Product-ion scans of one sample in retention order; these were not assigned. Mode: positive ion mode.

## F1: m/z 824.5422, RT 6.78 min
255.2323 0.02
256.2358 0.02
595.3318 0.02
824.5425 1.00

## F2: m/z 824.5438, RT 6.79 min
255.2327 0.03
256.2346 0.02
595.3317 0.03
820.5909 0.02
824.5429 1.00

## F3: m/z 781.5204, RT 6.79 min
551.3035 0.01
779.5131 1.00
781.5209 0.10

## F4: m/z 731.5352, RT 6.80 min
89.0601 0.05
133.0862 0.06
177.1122 0.03
255.2323 1.00
256.2360 0.19
257.2385 0.02
299.2587 0.01
507.2793 0.02
713.5056 0.11
714.5099 0.04
715.5145 0.01
731.5350 0.27

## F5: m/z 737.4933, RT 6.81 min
507.2785 0.01
735.4875 1.00
737.4934 0.11

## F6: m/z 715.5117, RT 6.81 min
89.0602 0.05
133.0859 0.07
177.1124 0.04
221.1391 0.01
255.2322 1.00
256.2360 0.18
257.2374 0.02
387.3109 0.02
713.5043 0.10
715.5137 0.01

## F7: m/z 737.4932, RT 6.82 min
507.2785 0.01
735.4874 1.00
737.4933 0.11

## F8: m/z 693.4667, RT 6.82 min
463.2519 0.01
691.4611 1.00
693.4663 0.10

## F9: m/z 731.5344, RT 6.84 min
89.0597 0.05
133.0860 0.07
177.1126 0.02
255.2326 1.00
256.2353 0.19
257.2388 0.02
299.2604 0.01
507.2809 0.02
669.4803 0.03
670.4758 0.01
713.5042 0.06
714.5109 0.03
731.5357 0.17

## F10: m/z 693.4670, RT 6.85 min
463.2530 0.01
691.4608 1.00
693.4670 0.10

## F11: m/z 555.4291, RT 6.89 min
89.0599 0.02
133.0860 0.03
177.1130 0.01
255.2323 1.00
256.2356 0.18
257.2383 0.03
537.4001 0.20
538.4028 0.06
539.4072 0.01
555.4294 0.08

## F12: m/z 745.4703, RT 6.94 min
215.1278 0.04
216.1284 0.02
227.1990 0.04
228.2051 0.02
255.2310 0.01
283.2653 0.01
383.2747 0.05
384.2753 0.01
545.2973 0.01
591.3365 0.01
607.3314 0.02
741.5152 0.02
742.5215 0.01
745.4708 1.00

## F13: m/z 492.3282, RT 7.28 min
89.0594 0.08
133.0891 0.06
171.1394 0.18
172.1399 0.04
176.9861 0.04
177.1116 0.07
183.1244 0.05
239.2376 0.04
283.2627 1.00
284.2651 0.28
285.2690 0.04
299.1778 0.04
373.2064 0.04
435.3186 0.05

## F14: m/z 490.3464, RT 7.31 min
85.0998 0.03
89.0603 0.07
95.0845 0.03
133.0881 0.07
144.0797 0.03
166.0890 0.05
177.1130 0.06
239.2375 0.06
255.2355 0.04
265.1767 0.02
283.2646 1.00
284.2682 0.20
285.2739 0.02
488.2974 0.08

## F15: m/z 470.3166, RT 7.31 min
81.0707 0.03
85.1015 0.03
89.0592 0.08
95.0844 0.02
109.0646 0.03
133.0858 0.06
144.0780 0.03
166.0946 0.03
177.1112 0.04
210.1146 0.02
239.2393 0.05
283.2637 1.00
284.2709 0.19
470.3179 0.09

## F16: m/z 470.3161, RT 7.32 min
81.0708 0.04
83.0853 0.04
85.0992 0.04
89.0601 0.09
109.0990 0.05
133.0854 0.15
166.0894 0.06
210.1155 0.05
232.1313 0.05
239.2373 0.11
283.2624 1.00
284.2682 0.19
377.2184 0.04
470.3202 0.09

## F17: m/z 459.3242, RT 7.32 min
81.0717 0.02
87.0431 0.04
89.0591 0.16
131.0700 0.03
133.0861 0.22
134.0892 0.03
155.0998 0.03
177.1128 0.09
221.1334 0.02
239.2312 0.03
283.2224 0.02
283.2635 1.00
284.2670 0.22
285.2688 0.03

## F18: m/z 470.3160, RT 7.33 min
81.0712 0.05
83.0862 0.03
89.0627 0.04
109.1001 0.03
123.1155 0.02
133.0865 0.05
134.0908 0.02
166.0902 0.06
239.2400 0.10
283.2636 1.00
284.2685 0.13
285.2724 0.03
377.2173 0.04
470.3187 0.06

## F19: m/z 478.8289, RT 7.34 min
89.0602 0.14
95.0851 0.04
117.0906 0.04
133.0859 0.21
134.0885 0.03
155.0986 0.08
166.0890 0.04
177.1065 0.04
199.1327 0.04
199.1693 0.05
255.2307 0.16
283.2625 1.00
284.2656 0.18
415.7593 0.04

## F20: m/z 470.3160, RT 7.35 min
85.0995 0.04
89.0593 0.11
95.0835 0.07
133.0866 0.05
144.0767 0.03
171.1354 0.06
239.2425 0.04
240.2318 0.03
283.2636 1.00
284.2700 0.11
322.3107 0.03
377.2177 0.04
421.2389 0.04
470.3217 0.03

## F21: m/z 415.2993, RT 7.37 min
85.1001 0.06
86.1031 0.07
89.0585 0.40
95.0823 0.20
119.0867 0.12
133.0870 0.21
177.1153 0.08
221.1397 0.08
283.2624 1.00
284.2691 0.22
295.2560 0.11
355.2796 0.08
412.7566 0.10
413.3222 0.09

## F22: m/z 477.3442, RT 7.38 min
103.0373 0.05
115.0758 0.06
133.0880 0.05
145.0988 0.05
158.1243 0.05
215.1283 0.06
218.0226 0.09
255.2326 1.00
256.2351 0.24
283.2542 0.13
369.1260 0.07
417.7439 0.09
418.2399 0.08
441.2949 0.05

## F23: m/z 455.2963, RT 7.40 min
98.9835 0.13
113.0919 0.07
119.0812 0.06
127.9570 0.05
161.1335 0.07
183.9945 0.08
199.9460 0.06
283.2689 0.15
334.2883 0.05
395.7201 0.09
410.3636 0.06
418.0086 0.06
453.2651 0.06
455.2964 1.00

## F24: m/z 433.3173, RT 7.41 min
97.0998 0.06
98.9857 0.16
128.0619 0.07
150.0825 0.07
198.9855 0.07
255.2318 1.00
256.2441 0.25
267.1729 0.09
284.2762 0.07
288.1538 0.07
355.2900 0.06
377.1304 0.10
423.2898 0.06
431.3681 0.08

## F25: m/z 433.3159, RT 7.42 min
85.0710 0.10
85.0987 0.06
98.9854 0.38
201.1670 0.11
255.2321 1.00
256.2348 0.09
267.1695 0.05
283.2682 0.26
373.2313 0.05
373.7095 0.07
374.2105 0.08
375.1753 0.07
397.2708 0.06
417.3842 0.08

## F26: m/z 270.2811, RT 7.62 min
138.0915 0.04
159.1493 0.04
207.1318 0.05
270.2781 1.00

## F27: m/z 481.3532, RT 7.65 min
121.1011 0.02
127.1578 0.03
141.1650 0.03
221.1410 0.02
227.1941 0.02
257.9603 0.03
264.2343 0.02
291.2161 0.03
291.8353 0.03
301.1323 0.02
421.3262 0.02
442.0165 0.02
479.2563 0.02
481.3496 1.00

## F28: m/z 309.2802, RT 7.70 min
121.1027 0.08
135.1184 0.10
150.1375 0.10
219.8583 0.07
247.1990 0.07
257.2209 0.16
309.2814 1.00

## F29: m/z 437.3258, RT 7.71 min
87.0438 0.02
98.9842 0.32
116.9939 0.05
134.0874 0.02
135.1200 0.02
137.0599 0.02
142.9901 0.02
167.1409 0.02
222.2184 0.02
310.2794 0.02
379.2062 0.02
411.2537 0.02
418.3988 0.03
437.3255 1.00

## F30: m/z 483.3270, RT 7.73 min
117.0909 0.10
219.9217 0.06
251.1824 0.06
313.2690 0.04
333.7566 0.07
357.9870 0.07
361.3132 0.05
385.9974 0.06
412.2019 0.04
438.0945 0.05
466.4898 0.05
481.3505 0.99
481.5616 0.06
483.3278 1.00

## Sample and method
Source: Homo sapiens
MS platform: maXis impact HD
Study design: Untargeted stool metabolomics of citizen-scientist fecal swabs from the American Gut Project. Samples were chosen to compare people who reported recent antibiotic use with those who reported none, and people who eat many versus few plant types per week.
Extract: 90% ethanol-water
Method: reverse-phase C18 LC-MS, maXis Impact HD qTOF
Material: stool (fecal swab)
Dataset: American Gut Phase 1 - Metabolomics
Keywords: human, stool, fecal, metabolome
Accession: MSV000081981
